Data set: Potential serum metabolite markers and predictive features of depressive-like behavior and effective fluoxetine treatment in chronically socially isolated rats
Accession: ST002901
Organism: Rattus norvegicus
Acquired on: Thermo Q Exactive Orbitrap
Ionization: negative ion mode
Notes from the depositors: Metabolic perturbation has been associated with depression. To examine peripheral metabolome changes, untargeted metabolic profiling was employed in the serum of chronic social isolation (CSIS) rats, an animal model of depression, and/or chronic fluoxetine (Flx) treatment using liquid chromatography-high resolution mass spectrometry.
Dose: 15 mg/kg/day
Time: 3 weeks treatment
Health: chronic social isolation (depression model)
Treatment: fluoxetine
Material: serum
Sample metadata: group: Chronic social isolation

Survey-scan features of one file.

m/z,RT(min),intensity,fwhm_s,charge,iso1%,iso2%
867.857,11.52,1.6e5,23,-,-,-
113.234,11.52,1.4e5,23,-,-,-
874.864,11.52,1.1e5,23,-,-,-
374.906,11.52,1.1e5,29,-,-,-
510.881,11.52,1.1e5,29,-,-,-
130.231,11.52,1.1e5,23,-,-,-
164.224,11.52,8.5e4,16,-,-,-
747.388,11.52,8.0e4,23,-,-,-
84.320,11.52,6.7e4,16,-,-,-
73.101,11.52,5.4e4,20,-,-,-
171.029,11.52,5.3e4,36,-,-,-
428.961,11.57,3.6e5,33,-,-,-
316.967,11.57,3.5e5,26,-,-,-
806.876,11.57,3.1e5,23,-,-,-
127.002,11.57,2.8e5,36,-,-,-
112.980,11.57,2.4e5,32,-,-,-
91.974,11.57,2.4e5,23,-,-,-
112.979,11.57,2.3e5,23,-,-,-
746.886,11.57,2.2e5,20,-,-,-
644.905,11.57,1.9e5,20,-,-,-
780.881,11.57,1.9e5,20,-,-,-
112.996,11.57,1.6e5,26,-,-,-
306.919,11.57,1.4e5,29,-,-,-
194.989,11.57,1.2e5,29,-,-,-
800.369,11.57,1.1e5,20,-,-,-
814.874,11.57,1.0e5,26,-,-,-
112.976,11.57,8.3e4,33,-,-,-
646.857,11.57,7.4e4,29,-,-,-
102.029,11.57,4.1e4,111,-,-,-
292.987,11.63,4.9e5,36,-,-,-
84.991,11.63,2.9e5,36,-,-,-
112.954,11.63,2.3e5,32,-,-,-
678.899,11.63,2.3e5,29,-,-,-
664.395,11.63,2.0e5,26,-,-,-
630.401,11.63,1.5e5,20,-,-,-
76.767,11.63,1.5e5,10,-,-,-
768.899,11.63,1.4e5,29,-,-,-
442.894,11.63,1.1e5,29,-,-,-
610.912,11.63,9.9e4,26,-,-,-
158.083,11.63,8.2e4,19,-,-,-
248.936,11.63,5.5e4,26,-,-,-
170.945,11.63,4.3e4,33,-,-,-
113.001,11.68,1.9e5,29,-,-,-
130.089,11.68,1.2e5,42,-,-,-
248.978,11.68,1.2e5,29,-,-,-
68.995,11.68,9.5e4,16,-,-,-
104.955,11.68,9.3e4,39,-,-,-
148.045,11.68,4.3e4,46,-,-,-
752.394,11.73,3.8e5,13,-,-,-
112.974,11.73,1.6e5,29,-,-,-
180.966,11.73,1.6e5,26,-,-,-
102.057,11.73,1.6e5,13,-,-,-
113.002,11.73,1.0e5,19,-,-,-
113.020,11.79,2.2e5,32,-,-,-
112.998,11.79,9.2e4,16,-,-,-
326.903,11.79,8.6e4,23,-,-,-
394.891,11.84,9.6e4,23,-,-,-
325.063,11.95,2.4e5,13,-,-,-
71.014,11.95,2.0e5,16,-,-,-
209.067,11.95,1.9e5,101,-,-,-
393.051,11.95,1.8e5,10,-,-,-
73.030,11.95,4.5e4,108,-,-,-
325.125,12.00,2.7e5,10,-,-,-
131.073,12.00,1.8e5,390,-,-,-
109.042,12.00,1.7e5,10,-,-,-
66.010,12.00,9.1e4,36,-,-,-
89.048,12.00,7.7e4,26,-,-,-
208.055,12.00,7.4e4,101,-,-,-
110.026,12.00,6.0e4,16,-,-,-
173.094,12.00,5.0e4,26,-,-,-
161.023,12.00,4.7e4,20,-,-,-
89.016,12.00,4.4e4,42,-,-,-
126.032,12.00,4.2e4,13,-,-,-
86.025,12.00,3.6e4,23,-,-,-
164.073,12.00,3.4e4,72,-,-,-
230.040,12.06,3.1e5,10,-,-,-
74.025,12.06,2.0e5,13,-,-,-
258.916,12.06,3.2e4,23,-,-,-
82.030,12.06,3.1e4,36,-,-,-
387.115,12.11,2.1e5,16,-,-,-
261.022,12.11,4.7e4,33,-,-,-
193.036,12.17,4.2e5,20,1,7,-
272.086,12.17,3.7e5,13,-,-,-
86.000,12.17,2.0e5,26,-,-,-
267.021,12.17,1.6e5,10,-,-,-
299.097,12.17,1.2e5,13,-,-,-
307.998,12.17,1.2e5,13,-,-,-
284.099,12.22,4.0e5,13,-,-,-
240.011,12.22,3.6e5,13,1,6,-
89.022,12.22,2.8e5,23,-,-,-
72.009,12.22,2.1e5,10,-,-,-
71.014,12.22,2.1e5,26,-,-,-
176.031,12.22,2.0e5,13,-,-,-
105.034,12.22,1.9e5,13,-,-,-
326.058,12.22,1.7e5,10,-,-,-
133.015,12.22,1.4e5,13,-,-,-
132.044,12.22,1.3e5,13,-,-,-
104.042,12.22,1.3e5,13,-,-,-
77.029,12.22,9.9e4,13,-,-,-
256.092,12.22,9.6e4,13,-,-,-
